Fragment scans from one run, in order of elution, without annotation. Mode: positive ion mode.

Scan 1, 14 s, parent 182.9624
strong (>30%): 134.9989 153.0095 162.9938
medium (5-30%): 116.9883 144.9831 172.9781
weak (<5%): 86.9927 98.9777 105.0032 154.9673 173.0773 176.0254 181.0043

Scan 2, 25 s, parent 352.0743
strong (>30%): 210.0473 220.0317 238.0423
medium (5-30%): 192.0364 228.0574 236.0090
weak (<5%): 81.0337 156.0770 208.0143 226.0243 254.0193 256.0527 261.0578 311.0722

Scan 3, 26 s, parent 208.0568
strong (>30%): 185.0407 203.0512 208.0566
weak (<5%): 167.0290

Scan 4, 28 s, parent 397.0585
strong (>30%): 281.0104 299.0209
medium (5-30%): 243.0316 262.9999 271.0258 301.0731 333.0415 397.0583
weak (<5%): 81.0341 117.0546 190.9889 225.0201 298.9900 307.0254

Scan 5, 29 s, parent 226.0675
strong (>30%): 192.9862 203.0512 208.0567 220.9814 226.0674
medium (5-30%): 136.9964 164.9913 185.0406 202.9704
weak (<5%): 155.0073 174.9760 184.0633 209.1281 219.9850

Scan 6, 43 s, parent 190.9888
strong (>30%): 190.9886
medium (5-30%): 84.9599 86.0965 111.0554 120.0809 148.1116 162.9938 172.9770 186.0095
weak (<5%): 65.9140 84.0810 131.0675 131.0854 164.0082

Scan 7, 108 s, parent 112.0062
strong (>30%): 100.0243 102.0219 107.0008
medium (5-30%): 70.9421 70.9800 84.0114 88.9903 95.0603 101.0252
weak (<5%): 70.0654 71.9295 82.0139 88.9526 95.0493

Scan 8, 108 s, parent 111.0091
strong (>30%): 100.0244 101.0251 106.0041
medium (5-30%): 69.9832 82.0138 83.0145 86.9928 87.9934 105.0033 107.0009
weak (<5%): 68.9825 95.0490 102.0218 108.0148

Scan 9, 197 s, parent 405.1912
strong (>30%): 405.1881
medium (5-30%): 72.0811 81.0337 81.0701 86.0966 93.0699 95.0488 105.0700 107.0491 109.0647 121.0646 137.0458 159.1131 387.1734

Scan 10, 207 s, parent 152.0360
strong (>30%): 101.0251 106.0040 129.0203
medium (5-30%): 83.0145 87.9934 100.0243 102.0219 105.0034 111.0096 119.0357 124.0147 128.0192 130.0167 147.0312

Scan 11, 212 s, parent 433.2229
strong (>30%): 433.2198
medium (5-30%): 69.0339 70.0654 72.0811 79.0545 81.0338 81.0703 86.0965 101.0235 107.0492 109.0652 159.0805 223.0821 415.2020

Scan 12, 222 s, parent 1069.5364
strong (>30%): 500.2140
medium (5-30%): 518.2249 536.2354 554.2416 842.8932
weak (<5%): 124.0847 161.0683 569.1227 596.8125

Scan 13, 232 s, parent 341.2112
strong (>30%): 323.2010 341.2121
medium (5-30%): 79.0544 81.0700 84.0809 86.0965 91.0542 129.0698 131.0858 143.0857 145.1012 185.0959 198.1359 295.1697

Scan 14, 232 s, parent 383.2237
strong (>30%): 79.0545 81.0702 91.0543 93.0700 95.0489 105.0699 107.0492 109.0648 117.0699 133.0647 147.0802 319.1682 337.1805 383.2232

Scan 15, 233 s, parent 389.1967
strong (>30%): 79.0545 81.0700 86.0965 107.0492 109.0649 121.0648 389.1927
medium (5-30%): 70.0654 81.0336 95.0494 111.0440 131.0856 145.0643 371.1849

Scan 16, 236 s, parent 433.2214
strong (>30%): 107.0491 109.0648 433.2188
medium (5-30%): 57.0340 79.0543 81.0701 86.0965 91.0542 95.0493 101.0235 120.0809 121.0648 133.0650 135.0802

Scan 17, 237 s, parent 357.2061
strong (>30%): 79.0544 81.0701 91.0542 93.0699 95.0491 105.0699 107.0491 109.0648 117.0698 129.0699 131.0855 143.0856 339.1955 357.2074

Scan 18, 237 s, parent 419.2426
strong (>30%): 79.0544 81.0701 91.0542 93.0699 95.0490 105.0699 107.0491 109.0649 119.0854 131.0856 133.0647 135.0804 147.0805 419.2459

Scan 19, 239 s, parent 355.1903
strong (>30%): 81.0701 93.0700 105.0699 109.0649 147.0803 337.1801 337.2522 355.1918
medium (5-30%): 79.0545 86.0964 107.0491 117.0698 169.1009 212.1509

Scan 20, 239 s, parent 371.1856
strong (>30%): 57.0340 79.0544 81.0700 91.0543 95.0491 105.0700 107.0491 109.0649 131.0854 133.0646 147.0804 159.0803 353.1745 371.1837

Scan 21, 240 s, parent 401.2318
strong (>30%): 79.0544 81.0700 86.0965 91.0542 93.0699 101.0234 105.0699 107.0491 109.0648 117.0700 119.0854 147.0804 337.1794 401.2334

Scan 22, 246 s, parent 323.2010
strong (>30%): 323.2012
medium (5-30%): 79.0545 81.0700 93.0700 105.0698 119.0856 131.0853 143.0855 167.0854 181.1008 195.1167 207.1171 235.1485 305.1905

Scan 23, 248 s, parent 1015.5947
strong (>30%): 126.0219 337.2525 462.2671
medium (5-30%): 159.1169 199.1482 208.0637 209.1323 213.1636 227.1431 227.1789 319.2420 464.2830 480.2777 498.2880

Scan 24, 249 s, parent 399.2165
strong (>30%): 70.0654 79.0544 81.0700 91.0542 93.0699 95.0855 105.0699 107.0492 109.0648 121.0648 159.0803 241.1547 353.1746 399.2141

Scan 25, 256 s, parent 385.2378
strong (>30%): 76.0218 79.0544 81.0701 85.0285 91.0542 93.0699 105.0699 107.0491 109.0647 119.0854 131.0855 162.0219 339.1950 385.2385

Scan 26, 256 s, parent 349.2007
strong (>30%): 79.0545 81.0701 91.0543 93.0700 95.0855 105.0698 107.0492 109.0649 119.0855 121.0648 135.0804 147.0803 331.1892 349.1978

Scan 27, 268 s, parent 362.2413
strong (>30%): 67.0545 79.0544 81.0700 91.0542 93.0700 95.0855 105.0697 107.0491 107.0856 131.0854 298.1886 316.1980 344.2289 362.2367

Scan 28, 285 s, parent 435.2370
strong (>30%): 435.2348
medium (5-30%): 79.0544 81.0337 81.0700 91.0542 93.0700 95.0492 105.0698 107.0492 109.0648 119.0856 131.0857 133.0649 417.2291

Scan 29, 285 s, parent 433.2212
strong (>30%): 79.0545 81.0335 81.0700 91.0542 93.0698 95.0492 101.0234 105.0699 107.0491 107.0856 109.0649 147.0802 371.2189 415.2091

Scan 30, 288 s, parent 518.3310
strong (>30%): 81.0701 95.0856 104.1069 105.0700 107.0856 126.0219 145.1013 159.1170 212.1644 216.0801 253.1952 292.2637 393.3148 518.3250

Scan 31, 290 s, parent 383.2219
strong (>30%): 67.0546 79.0544 81.0700 85.0285 91.0543 93.0699 105.0699 107.0491 109.0648 117.0698 119.0855 295.1696 337.1797 383.2257

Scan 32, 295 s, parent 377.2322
strong (>30%): 377.2306
medium (5-30%): 79.0544 81.0700 93.0699 95.0855 105.0699 107.0491 109.0649 121.0648 131.0856 135.0804 147.0804 313.1795 359.2218

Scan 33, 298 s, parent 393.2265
strong (>30%): 109.0648 357.2700 393.2234
medium (5-30%): 69.0702 79.0545 81.0701 91.0542 93.0699 95.0855 105.0699 121.0649 137.0597 149.0961 375.2159

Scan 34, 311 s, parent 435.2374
strong (>30%): 67.0546 69.0703 79.0543 81.0337 81.0701 91.0542 93.0700 95.0491 95.0856 107.0490 109.0648 119.0856 131.0856 417.2272

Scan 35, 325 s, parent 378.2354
strong (>30%): 62.0605 81.0700 93.0699 95.0856 378.2310
medium (5-30%): 67.0546 79.0545 91.0541 99.0804 105.0700 107.0856 119.0858 131.0856 360.2523

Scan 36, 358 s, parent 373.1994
strong (>30%): 373.1979
medium (5-30%): 67.0546 79.0544 81.0700 93.0699 95.0855 105.0698 117.0698 119.0855 131.0855 145.1011 309.2207 327.2313 355.2626

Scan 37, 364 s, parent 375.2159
strong (>30%): 375.2134
medium (5-30%): 67.0546 79.0544 81.0700 91.0542 93.0699 99.0805 105.0698 107.0491 109.0648 119.0855 131.0855 145.1010 329.2463

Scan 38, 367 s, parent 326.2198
strong (>30%): 326.2193
medium (5-30%): 81.0700 91.0542 93.0700 105.0699 117.0698 170.1045 184.1203 198.1358 212.1516 266.1981 290.2201 308.2069 308.2318

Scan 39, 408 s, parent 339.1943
strong (>30%): 339.1944
medium (5-30%): 69.0702 79.0545 81.0700 91.0541 93.0698 95.0855 105.0697 107.0855 131.0855 173.0959 185.0964 321.1853 321.2418

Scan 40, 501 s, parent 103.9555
strong (>30%): 60.0812 62.9295
medium (5-30%): 58.0656

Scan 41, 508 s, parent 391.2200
strong (>30%): 391.2184
medium (5-30%): 67.0546 69.0701 95.0858 97.1010 104.9678 121.1014 122.9786 125.0962 149.0230 219.1368 289.2151 345.2412 373.2087

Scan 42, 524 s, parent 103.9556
strong (>30%): 60.0812 62.9295
medium (5-30%): 58.0656
weak (<5%): 80.9396 103.9555

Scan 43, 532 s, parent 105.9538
strong (>30%): 64.9276
weak (<5%): 53.9297 65.0264 79.0544

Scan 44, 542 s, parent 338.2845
strong (>30%): 338.2846
medium (5-30%): 57.0439 83.0858 91.8694 109.1012 163.1512 278.8829

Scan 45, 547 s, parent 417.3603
strong (>30%): 246.2220 360.2900 417.3608
medium (5-30%): 122.0965 176.1432 177.1507 190.1592 232.2052 260.2383 274.2532 304.2283 346.2767 388.3213 399.2882

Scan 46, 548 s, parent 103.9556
strong (>30%): 62.9295
medium (5-30%): 58.0656 60.0813
weak (<5%): 51.9455 103.9550

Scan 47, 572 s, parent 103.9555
strong (>30%): 62.9295
medium (5-30%): 58.0658 60.0812
weak (<5%): 52.0615 69.0952

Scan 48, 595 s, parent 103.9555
strong (>30%): 62.9294
medium (5-30%): 60.0813
weak (<5%): 51.0621 96.0989

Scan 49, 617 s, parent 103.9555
strong (>30%): 62.9295
medium (5-30%): 60.0812
weak (<5%): 58.0658 70.9808 80.0327 80.9407

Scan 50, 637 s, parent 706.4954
strong (>30%): 439.2019 495.2657 551.3289
medium (5-30%): 57.0704 327.0789 383.1418 440.0003 445.8266 498.9577 573.3169 607.3909 663.4575 703.9670
weak (<5%): 91.8643

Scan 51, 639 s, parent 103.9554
strong (>30%): 62.9294
medium (5-30%): 58.0655 60.0812

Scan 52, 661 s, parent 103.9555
strong (>30%): 62.9295
medium (5-30%): 60.0812
weak (<5%): 58.0656 103.9553

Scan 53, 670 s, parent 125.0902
strong (>30%): 125.0906
medium (5-30%): 95.8874
weak (<5%): 99.6275

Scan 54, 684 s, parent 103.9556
strong (>30%): 62.9295
medium (5-30%): 60.0813
weak (<5%): 50.9945 103.9558

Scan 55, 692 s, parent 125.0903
strong (>30%): 125.0907
medium (5-30%): 59.0121 59.9674 83.0605

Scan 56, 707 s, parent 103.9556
strong (>30%): 62.9295
medium (5-30%): 60.0813
weak (<5%): 103.9556

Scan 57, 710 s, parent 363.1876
strong (>30%): 90.9767 158.9641
medium (5-30%): 226.9516 363.1874
weak (<5%): 345.1772

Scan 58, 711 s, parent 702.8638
strong (>30%): 90.9767 158.9643 226.9517
medium (5-30%): 362.9257
weak (<5%): 97.9540 233.1913 237.8921 294.9384

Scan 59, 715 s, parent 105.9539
strong (>30%): 64.9277 97.0077
medium (5-30%): 60.9869 78.9973 99.0034
weak (<5%): 99.0118 100.9991

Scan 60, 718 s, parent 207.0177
strong (>30%): 115.9641 133.9747
medium (5-30%): 116.9721 165.9911 184.0017
weak (<5%): 84.9599 102.9564 138.9802 142.9750 156.9908

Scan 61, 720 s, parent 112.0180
strong (>30%): 70.9421 88.9524 89.0020
medium (5-30%): 71.9405 98.0073 106.9629
weak (<5%): 72.9374 79.9969 88.0043 97.0096

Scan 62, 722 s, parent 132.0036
strong (>30%): 62.9295 72.9374 88.0043 90.9033 90.9478 99.0033 113.9638 121.9662 122.0193
medium (5-30%): 89.0021 97.0092 98.0073 108.9583 115.9641

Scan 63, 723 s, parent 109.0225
strong (>30%): 67.9352 86.0065 87.0041
medium (5-30%): 68.9430 72.9374 77.0013 77.9990 90.9477 95.0117 96.0093
weak (<5%): 68.9354 85.9455 88.9523 103.9560

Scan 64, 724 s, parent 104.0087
strong (>30%): 62.9295 97.0077
medium (5-30%): 60.9869 78.9973 99.0033
weak (<5%): 58.0656

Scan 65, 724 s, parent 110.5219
strong (>30%): 87.0041
medium (5-30%): 72.9374 77.9989 88.0042 90.9477 96.0093
weak (<5%): 55.9349 68.9354 68.9430 97.0095 108.9583

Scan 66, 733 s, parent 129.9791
strong (>30%): 87.0042 97.0077
medium (5-30%): 70.9422 71.9297 77.9989 78.9972 84.0809 88.9526 96.0094 107.9505 111.9684 113.9638 120.0238 125.9610

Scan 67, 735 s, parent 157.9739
strong (>30%): 97.0078 106.9921 125.0026
medium (5-30%): 78.9973 112.1121
weak (<5%): 55.9349 56.0501 70.9421 75.9359 86.0966 111.9684 128.9503 134.9724 148.0182

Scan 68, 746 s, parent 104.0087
strong (>30%): 97.0077
medium (5-30%): 58.0656 60.9869 62.9295 78.9973 99.0033

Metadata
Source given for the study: environmental samples
MS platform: Q Exactive
Preparation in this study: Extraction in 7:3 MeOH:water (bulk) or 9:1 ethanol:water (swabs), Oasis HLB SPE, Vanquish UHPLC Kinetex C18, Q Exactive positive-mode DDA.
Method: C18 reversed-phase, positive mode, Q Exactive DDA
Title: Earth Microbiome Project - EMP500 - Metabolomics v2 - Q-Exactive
